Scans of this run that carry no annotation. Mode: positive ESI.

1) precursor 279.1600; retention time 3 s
77.0713 = 31;
141.9238 = 29;
149.0228 = 82;
153.1966 = 29;
167.0336 = 32;
177.0904 = 32;
191.1060 = 45;
205.0860 = 57;
219.1018 = 68;
233.0804 = 54;
233.1173 = 81;
261.1124 = 41;
262.2583 = 29;
279.1605 = 100

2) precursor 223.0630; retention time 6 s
93.9712 = 7;
123.0439 = 10;
149.0592 = 13;
152.0255 = 10;
163.0753 = 15;
167.0342 = 15;
177.0900 = 14;
177.1276 = 9;
195.0646 = 7;
195.1158 = 8;
205.0491 = 7;
205.0862 = 12;
205.1219 = 12;
223.0613 = 100

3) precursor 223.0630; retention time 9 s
53.8976 = 8;
115.9150 = 8;
123.0426 = 16;
148.1730 = 8;
149.0584 = 9;
163.0385 = 9;
163.0746 = 15;
167.0322 = 31;
177.0526 = 20;
177.0893 = 20;
177.1609 = 9;
195.0629 = 9;
205.0845 = 21;
223.0606 = 100

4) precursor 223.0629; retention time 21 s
78.9615 = 9;
93.9591 = 8;
94.0612 = 8;
123.0423 = 15;
149.0945 = 9;
153.0906 = 9;
163.0739 = 23;
167.0326 = 35;
177.0892 = 9;
181.9345 = 9;
195.0644 = 9;
195.1143 = 10;
205.0849 = 13;
223.0612 = 100

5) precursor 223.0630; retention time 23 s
57.9997 = 11;
64.0686 = 9;
77.9309 = 9;
104.0106 = 9;
123.0430 = 22;
149.0585 = 11;
153.0903 = 9;
163.0736 = 17;
167.0326 = 29;
177.0893 = 18;
186.2090 = 10;
205.0842 = 17;
205.1218 = 10;
223.0607 = 100

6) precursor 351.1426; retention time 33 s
90.9756 = 8;
222.9594 = 22;
250.9379 = 7;
294.8911 = 12;
302.9152 = 10;
312.9000 = 76;
324.9350 = 11;
327.9049 = 24;
330.9105 = 100;
335.9154 = 16;
340.9412 = 12;
342.9454 = 14;
345.9145 = 11;
351.1389 = 13

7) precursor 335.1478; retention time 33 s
90.9760 = 52;
198.9554 = 24;
222.9585 = 9;
234.9606 = 4;
280.8988 = 6;
284.9418 = 29;
290.9168 = 8;
296.9278 = 28;
308.8959 = 11;
308.9274 = 68;
314.9380 = 100;
326.9376 = 12;
332.9479 = 49;
335.1465 = 48

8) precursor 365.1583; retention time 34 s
90.9760 = 11;
158.9641 = 5;
160.9672 = 3;
228.9444 = 100;
246.9536 = 4;
268.9382 = 16;
296.9321 = 28;
314.8952 = 7;
336.9231 = 5;
365.1532 = 16

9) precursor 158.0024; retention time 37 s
97.0069 = 19;
106.9913 = 19;
125.0018 = 100;
130.0072 = 5;
148.0178 = 8;
158.0021 = 9

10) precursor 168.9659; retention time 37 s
56.0036 = 11;
90.9758 = 29;
109.0637 = 33;
119.0286 = 10;
119.9503 = 10;
123.0794 = 24;
128.8443 = 10;
141.0531 = 19;
151.0375 = 20;
151.0739 = 16;
159.0050 = 16;
160.8281 = 10;
163.9753 = 26;
168.9655 = 100

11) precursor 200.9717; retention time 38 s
63.0564 = 5;
80.9475 = 27;
82.9442 = 14;
118.0610 = 5;
145.0998 = 9;
157.0993 = 6;
159.0795 = 5;
163.0475 = 8;
173.0320 = 63;
173.0954 = 24;
177.0691 = 30;
177.9913 = 7;
191.0424 = 100;
200.9739 = 6

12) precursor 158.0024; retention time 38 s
97.0070 = 19;
106.9913 = 20;
125.0019 = 100;
130.0073 = 6;
148.0178 = 8;
158.0021 = 9

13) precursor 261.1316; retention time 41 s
76.0335 = 2;
100.9036 = 2;
145.0992 = 3;
173.0945 = 3;
173.1309 = 3;
201.0893 = 7;
215.1051 = 6;
215.1405 = 5;
226.2124 = 2;
233.1490 = 2;
237.9324 = 3;
243.1002 = 4;
243.1364 = 6;
261.1287 = 100

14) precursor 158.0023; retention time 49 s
97.0069 = 18;
106.9912 = 19;
125.0018 = 100;
130.0071 = 6;
143.0124 = 3;
148.0177 = 7;
158.0021 = 9

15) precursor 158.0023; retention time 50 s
97.0070 = 18;
106.9913 = 18;
125.0019 = 100;
130.0073 = 4;
148.0178 = 9;
158.0022 = 9

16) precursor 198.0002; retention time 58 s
60.9735 = 100

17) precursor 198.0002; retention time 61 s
83.0192 = 85;
93.1145 = 83;
104.9609 = 89;
121.0337 = 85;
141.1468 = 86;
166.0866 = 100;
170.9580 = 94;
193.9951 = 80

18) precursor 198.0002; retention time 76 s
198.0454 = 100;
198.0896 = 10;
198.1110 = 7;
198.1269 = 8;
198.1471 = 12;
198.1835 = 13

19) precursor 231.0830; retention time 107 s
60.0673 = 2;
114.0904 = 6;
115.0937 = 5;
146.1163 = 3;
147.1189 = 3;
157.8282 = 2;
171.1161 = 3;
185.0951 = 3;
185.1314 = 3;
189.0894 = 3;
203.1055 = 2;
213.0901 = 2;
213.1257 = 2;
231.0824 = 100

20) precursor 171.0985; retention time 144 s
67.0517 = 1;
68.0482 = 1;
75.0358 = 1;
80.0685 = 2;
89.0707 = 3;
104.0121 = 1;
117.1015 = 1;
143.0849 = 3;
147.9453 = 3;
156.0928 = 2;
171.0988 = 100

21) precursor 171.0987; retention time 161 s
61.0286 = 1;
64.9837 = 1;
64.9871 = 1;
69.8774 = 1;
83.0851 = 1;
89.0706 = 3;
90.0966 = 1;
90.8794 = 1;
91.1199 = 1;
132.1362 = 1;
147.9441 = 2;
156.0923 = 1;
169.1475 = 1;
171.0984 = 100

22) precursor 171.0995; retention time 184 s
60.9680 = 1;
89.0704 = 3;
90.9775 = 1;
108.0662 = 1;
143.0844 = 1;
156.0925 = 1;
171.0986 = 100

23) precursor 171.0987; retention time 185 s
50.0795 = 1;
52.9772 = 1;
53.9568 = 1;
57.9594 = 1;
62.9492 = 1;
74.9232 = 1;
89.0707 = 4;
115.0038 = 1;
142.9780 = 1;
147.9451 = 2;
171.0986 = 100

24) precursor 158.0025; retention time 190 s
97.0071 = 19;
106.9915 = 20;
125.0020 = 100;
130.0076 = 4;
143.0127 = 3;
148.0180 = 8;
158.0023 = 9

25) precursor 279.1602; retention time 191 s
64.0117 = 13;
66.0571 = 13;
69.9903 = 13;
85.9928 = 14;
101.0963 = 17;
137.0968 = 16;
149.0226 = 100;
205.0855 = 18;
219.1018 = 35;
252.9707 = 17;
265.1798 = 18;
279.1603 = 50

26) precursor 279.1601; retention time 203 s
53.9159 = 15;
68.9238 = 15;
106.9782 = 16;
114.0623 = 15;
149.0231 = 100;
215.1068 = 25;
261.1479 = 23

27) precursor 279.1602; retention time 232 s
74.9059 = 14;
81.9105 = 15;
95.0712 = 13;
96.9062 = 14;
111.9626 = 18;
149.0227 = 100;
169.8836 = 13;
191.1055 = 25;
196.0296 = 16;
209.0796 = 26;
216.1691 = 17;
219.0561 = 17;
261.1113 = 16;
279.1586 = 52

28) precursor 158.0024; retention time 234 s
97.0070 = 18;
106.9913 = 16;
125.0019 = 100;
130.0070 = 6;
148.0179 = 11;
158.0022 = 9

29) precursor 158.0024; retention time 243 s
97.0070 = 18;
106.9913 = 19;
120.0231 = 3;
125.0019 = 100;
130.0071 = 7;
143.0125 = 3;
148.0178 = 12;
158.0022 = 9

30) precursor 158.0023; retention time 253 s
97.0070 = 20;
106.9913 = 17;
125.0019 = 100;
130.0072 = 5;
148.0180 = 11;
158.0021 = 7

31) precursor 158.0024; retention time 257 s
97.0070 = 18;
106.9913 = 18;
125.0019 = 100;
130.0072 = 6;
148.0177 = 12;
158.0022 = 8

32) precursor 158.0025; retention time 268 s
97.0071 = 17;
106.9913 = 17;
125.0020 = 100;
130.0074 = 6;
148.0179 = 11;
158.0023 = 7

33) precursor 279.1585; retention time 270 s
70.0660 = 18;
74.9357 = 19;
108.9722 = 19;
133.1016 = 23;
149.0224 = 100;
168.8711 = 20;
212.8144 = 23;
233.1506 = 30;
250.7226 = 24;
258.7124 = 21;
261.1485 = 26

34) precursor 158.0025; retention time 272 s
97.0070 = 20;
106.9913 = 15;
125.0019 = 100;
130.0074 = 6;
148.0180 = 9;
158.0023 = 8

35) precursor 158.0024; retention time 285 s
97.0069 = 19;
106.9913 = 16;
125.0018 = 100;
130.0074 = 6;
148.0177 = 10;
158.0022 = 10

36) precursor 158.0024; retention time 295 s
97.0069 = 20;
106.9912 = 18;
125.0018 = 100;
130.0072 = 5;
148.0177 = 9;
158.0023 = 8

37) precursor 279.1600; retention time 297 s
50.9742 = 18;
96.9449 = 20;
103.9100 = 19;
137.9201 = 20;
139.0747 = 21;
149.0224 = 100;
182.0000 = 23;
185.1472 = 22;
193.1951 = 20;
219.0566 = 20;
219.1364 = 22;
261.1082 = 19

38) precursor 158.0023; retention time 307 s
97.0069 = 21;
106.9913 = 16;
120.0229 = 3;
125.0018 = 100;
130.0070 = 6;
148.0177 = 11;
158.0019 = 8

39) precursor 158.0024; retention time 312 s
97.0069 = 17;
106.9912 = 15;
125.0018 = 100;
130.0073 = 6;
143.0127 = 3;
148.0178 = 10;
158.0023 = 7

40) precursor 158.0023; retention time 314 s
97.0069 = 18;
106.9913 = 16;
125.0019 = 100;
130.0072 = 7;
148.0179 = 12;
158.0022 = 8

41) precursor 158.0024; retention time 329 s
97.0069 = 18;
106.9911 = 17;
120.0227 = 4;
125.0017 = 100;
130.0073 = 7;
143.0125 = 3;
148.0176 = 13;
158.0019 = 8

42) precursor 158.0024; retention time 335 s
97.0069 = 17;
106.9912 = 17;
125.0018 = 100;
130.0072 = 8;
148.0179 = 13;
158.0020 = 7

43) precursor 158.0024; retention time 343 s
97.0069 = 18;
106.9912 = 19;
125.0018 = 100;
130.0074 = 7;
143.0126 = 3;
148.0176 = 13;
158.0018 = 6

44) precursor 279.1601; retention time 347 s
65.0188 = 21;
72.0833 = 19;
110.8434 = 17;
142.0815 = 18;
149.0221 = 100;
152.0062 = 17;
166.9766 = 17;
186.8024 = 20;
233.1158 = 19;
235.1934 = 20

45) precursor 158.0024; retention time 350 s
97.0069 = 18;
106.9912 = 16;
120.0226 = 3;
125.0018 = 100;
130.0073 = 6;
148.0176 = 11;
158.0021 = 9

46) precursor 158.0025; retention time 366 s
97.0070 = 19;
106.9914 = 18;
120.0225 = 4;
125.0019 = 100;
130.0073 = 11;
143.0128 = 3;
148.0178 = 15;
158.0021 = 8

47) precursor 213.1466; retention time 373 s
58.9097 = 3;
68.0806 = 3;
77.0153 = 3;
77.0262 = 2;
102.9082 = 3;
124.8287 = 3;
213.1461 = 100

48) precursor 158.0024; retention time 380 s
97.0069 = 20;
106.9913 = 18;
120.0229 = 5;
125.0019 = 100;
130.0073 = 9;
143.0130 = 3;
148.0180 = 14;
158.0023 = 10

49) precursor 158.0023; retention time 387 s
97.0069 = 20;
106.9912 = 16;
120.0232 = 6;
125.0017 = 100;
130.0072 = 9;
143.0126 = 4;
148.0177 = 18;
158.0021 = 9

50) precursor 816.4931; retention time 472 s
52.0564 = 4;
88.9233 = 4;
183.9295 = 4;
193.1785 = 4;
199.1323 = 4;
215.1266 = 100;
241.1431 = 5;
254.8473 = 4;
259.1519 = 20;
303.1802 = 12;
385.1795 = 4;
392.8911 = 5;
666.7192 = 5;
745.8564 = 4

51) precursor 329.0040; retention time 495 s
59.0858 = 3;
98.9835 = 100;
116.9941 = 10;
140.0101 = 5;
169.9515 = 3;
174.9912 = 18;
176.9887 = 8;
197.8405 = 3

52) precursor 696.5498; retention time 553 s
90.9494 = 3;
189.0943 = 3;
209.2007 = 6;
210.1842 = 100;
226.1777 = 13;
227.2104 = 75;
228.1943 = 3;
377.8641 = 3;
417.3506 = 7;
418.3330 = 7;
435.3575 = 10;
436.3435 = 10;
453.3696 = 11;
567.3788 = 3

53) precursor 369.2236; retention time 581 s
51.9127 = 4;
60.0047 = 4;
66.0686 = 3;
74.0441 = 3;
74.0850 = 3;
119.0710 = 3;
236.7692 = 4;
265.9113 = 4;
266.1991 = 4;
309.9417 = 3;
324.3258 = 15;
327.0794 = 7;
369.2223 = 100

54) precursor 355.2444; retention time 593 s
103.8945 = 3;
137.8977 = 3;
152.8527 = 3;
185.1130 = 6;
194.2397 = 3;
355.2452 = 100

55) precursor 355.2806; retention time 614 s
355.2443 = 34;
355.2805 = 100

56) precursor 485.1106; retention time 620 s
108.9458 = 3;
137.1186 = 3;
137.8264 = 3;
168.0381 = 3;
181.8355 = 4;
182.8438 = 5;
228.2309 = 9;
244.9618 = 3;
256.2615 = 6;
283.2622 = 6;
305.0317 = 4;
421.3854 = 3;
470.7671 = 3;
485.1094 = 100

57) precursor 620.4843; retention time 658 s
266.1715 = 3;
267.1553 = 9;
376.3170 = 89;
377.3204 = 6;
620.4830 = 100

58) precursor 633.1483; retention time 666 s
104.8567 = 1;
248.1606 = 9;
249.7681 = 1;
250.1768 = 11;
264.1898 = 1;
265.1416 = 1;
266.1716 = 18;
267.1739 = 1;
308.3277 = 1;
390.2965 = 3;
406.2914 = 14;
475.3526 = 2;
534.8809 = 1;
633.1471 = 100

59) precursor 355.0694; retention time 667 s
73.0463 = 7;
91.0568 = 100;
93.0358 = 3;
114.0728 = 46;
268.9772 = 37;
285.0085 = 79;
286.9878 = 30;
303.0190 = 52;
304.9980 = 6;
339.0370 = 3;
355.0689 = 89

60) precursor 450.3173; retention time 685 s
358.3063 = 22;
360.3217 = 100;
404.3114 = 10;
450.3166 = 98

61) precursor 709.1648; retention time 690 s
694.1574 = 1;
709.1639 = 100

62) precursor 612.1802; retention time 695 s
91.0568 = 36;
114.0728 = 21;
167.0547 = 29;
239.0940 = 56;
241.0909 = 24;
285.0080 = 19;
299.0605 = 38;
300.0609 = 19;
301.0580 = 33;
355.0685 = 57;
356.0692 = 38;
357.0664 = 100;
375.0773 = 19;
420.9918 = 19

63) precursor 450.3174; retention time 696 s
358.3065 = 20;
360.3218 = 100;
404.3108 = 10;
450.3168 = 98

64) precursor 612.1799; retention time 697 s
91.0566 = 37;
114.0726 = 20;
167.0544 = 28;
239.0936 = 58;
240.0942 = 20;
241.0905 = 26;
285.0075 = 20;
299.0600 = 38;
301.0575 = 32;
355.0679 = 59;
356.0686 = 39;
357.0658 = 100;
375.0763 = 20;
420.9908 = 20

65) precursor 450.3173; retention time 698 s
358.3065 = 20;
360.3218 = 100;
376.3161 = 3;
404.3116 = 10;
450.3168 = 99

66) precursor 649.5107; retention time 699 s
291.2025 = 32;
307.1976 = 80;
321.2147 = 12;
335.2291 = 41;
349.2451 = 13;
363.2625 = 17;
419.3256 = 18;
431.3614 = 17;
447.3535 = 80;
463.3871 = 12;
475.3477 = 66;
489.3661 = 12;
491.3798 = 100;
507.3742 = 20

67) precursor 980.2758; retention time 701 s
91.0568 = 15;
149.0437 = 16;
167.0545 = 55;
225.0419 = 44;
226.0426 = 13;
239.0938 = 80;
240.0949 = 20;
299.0605 = 100;
300.0599 = 47;
355.0699 = 32;
356.0693 = 24;
359.0267 = 73;
360.0273 = 43;
415.0395 = 12

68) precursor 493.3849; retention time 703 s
62.0794 = 2;
108.9103 = 3;
119.9728 = 2;
157.1171 = 2;
162.9960 = 2;
182.8628 = 2;
186.1375 = 3;
210.1844 = 5;
261.9691 = 2;
309.3735 = 3;
364.6503 = 2;
381.2610 = 5;
433.3640 = 32;
493.3880 = 100

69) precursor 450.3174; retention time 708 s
358.3060 = 24;
360.3220 = 100;
376.3165 = 4;
404.3108 = 9;
450.3174 = 99

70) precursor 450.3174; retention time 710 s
358.3056 = 19;
360.3220 = 96;
404.3107 = 8;
450.3170 = 100

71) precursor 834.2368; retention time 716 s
91.0567 = 31;
167.0547 = 58;
225.0416 = 28;
239.0938 = 81;
240.0936 = 21;
241.0904 = 23;
299.0603 = 100;
300.0611 = 36;
301.0576 = 42;
355.0682 = 70;
356.0688 = 35;
357.0670 = 56;
359.0273 = 45;
361.0253 = 32

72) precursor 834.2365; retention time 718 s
91.0568 = 31;
167.0548 = 54;
225.0416 = 29;
239.0939 = 82;
240.0946 = 26;
241.0913 = 22;
299.0605 = 100;
300.0612 = 36;
301.0580 = 40;
355.0684 = 70;
356.0694 = 33;
357.0667 = 56;
359.0267 = 41;
361.0247 = 30

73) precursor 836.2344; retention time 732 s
91.0567 = 40;
167.0547 = 77;
239.0939 = 100;
240.0953 = 38;
241.0911 = 63;
299.0608 = 94;
300.0605 = 66;
301.0581 = 95;
302.0571 = 31;
355.0679 = 58;
356.0693 = 60;
357.0661 = 94;
358.0662 = 44;
361.0254 = 65

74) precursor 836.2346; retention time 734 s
91.0566 = 28;
167.0546 = 66;
239.0940 = 80;
240.0947 = 36;
241.0908 = 52;
299.0608 = 80;
300.0624 = 44;
301.0582 = 79;
355.0679 = 47;
356.0693 = 34;
357.0662 = 100;
358.0674 = 38;
359.0279 = 26;
361.0243 = 50

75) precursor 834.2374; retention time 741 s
91.0567 = 25;
167.0546 = 48;
225.0419 = 28;
239.0940 = 74;
240.0951 = 20;
299.0603 = 100;
300.0611 = 32;
301.0576 = 37;
355.0683 = 81;
356.0690 = 39;
357.0665 = 50;
359.0267 = 41;
360.0282 = 18;
361.0248 = 28

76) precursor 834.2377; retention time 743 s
91.0567 = 23;
167.0549 = 57;
225.0420 = 28;
239.0942 = 85;
240.0948 = 24;
241.0910 = 20;
299.0605 = 100;
300.0615 = 34;
301.0583 = 40;
355.0685 = 84;
356.0692 = 41;
357.0666 = 54;
359.0274 = 46;
361.0244 = 32

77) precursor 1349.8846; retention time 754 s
96.9096 = 6;
106.8483 = 8;
272.9258 = 7;
378.2382 = 7;
422.1593 = 6;
454.5094 = 6;
552.9815 = 6;
608.3860 = 6;
685.4361 = 45;
686.4346 = 100;
687.4384 = 67;
723.9334 = 6;
1109.7323 = 7;
1326.6051 = 6

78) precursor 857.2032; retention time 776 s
140.0966 = 1;
213.9245 = 1;
278.2586 = 1;
287.9523 = 1;
288.0134 = 1;
316.8056 = 1;
323.3766 = 1;
349.6717 = 1;
371.3476 = 1;
502.4670 = 1;
790.3676 = 1;
793.0984 = 1;
855.2100 = 3;
857.2015 = 100

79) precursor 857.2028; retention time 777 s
104.9956 = 2;
150.0222 = 2;
212.9757 = 2;
226.7835 = 2;
297.0397 = 2;
455.0147 = 2;
473.5763 = 2;
479.1693 = 2;
509.3810 = 2;
510.0680 = 2;
573.1378 = 2;
675.6852 = 2;
797.1517 = 2;
857.2009 = 100

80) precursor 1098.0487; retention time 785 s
144.0086 = 6;
293.8325 = 5;
390.0934 = 6;
485.6789 = 5;
559.5109 = 38;
560.5173 = 100;
561.5232 = 50;
605.1576 = 6;
669.7918 = 6;
670.6636 = 6;
684.8240 = 6;
877.9022 = 6;
942.7982 = 5;
957.8319 = 6

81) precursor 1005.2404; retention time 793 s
79.9454 = 3;
82.9218 = 3;
125.1475 = 3;
140.9900 = 3;
230.0132 = 3;
269.7265 = 3;
331.7056 = 4;
336.8946 = 4;
517.4174 = 4;
548.4080 = 3;
726.6525 = 4;
780.4852 = 5;
848.2863 = 3;
1005.2398 = 100

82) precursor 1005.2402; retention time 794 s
92.0833 = 4;
133.1201 = 4;
153.1105 = 4;
161.9689 = 4;
180.0906 = 4;
234.0321 = 4;
253.2231 = 4;
293.7409 = 4;
329.9128 = 4;
338.9314 = 4;
524.8478 = 4;
723.9413 = 4;
903.4087 = 4;
1005.2387 = 100

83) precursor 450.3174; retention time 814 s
358.3060 = 23;
360.3219 = 100;
376.3188 = 4;
404.3116 = 9;
450.3173 = 76

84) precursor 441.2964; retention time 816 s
78.0315 = 20;
85.9726 = 15;
122.8554 = 13;
145.0784 = 12;
171.0034 = 26;
182.8465 = 14;
292.1626 = 13;
301.1402 = 19;
309.2017 = 13;
315.1557 = 100;
329.1708 = 14;
384.3131 = 12;
405.0949 = 14;
429.2219 = 12

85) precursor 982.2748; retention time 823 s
91.0566 = 26;
167.0546 = 53;
225.0422 = 39;
239.0939 = 78;
240.0950 = 20;
299.0605 = 100;
300.0615 = 35;
301.0579 = 24;
355.0690 = 39;
357.0695 = 17;
359.0272 = 85;
360.0276 = 30;
361.0252 = 38;
415.0403 = 17

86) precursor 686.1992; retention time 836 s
91.0567 = 38;
114.0727 = 18;
167.0545 = 34;
225.0418 = 28;
239.0939 = 48;
240.0941 = 14;
241.0908 = 14;
299.0607 = 22;
355.0681 = 29;
356.0692 = 16;
357.0663 = 30;
359.0268 = 91;
360.0273 = 53;
361.0246 = 100

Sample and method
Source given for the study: environmental samples
Acquired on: Q Exactive
Material: deep seawater dissolved organic matter
Setting: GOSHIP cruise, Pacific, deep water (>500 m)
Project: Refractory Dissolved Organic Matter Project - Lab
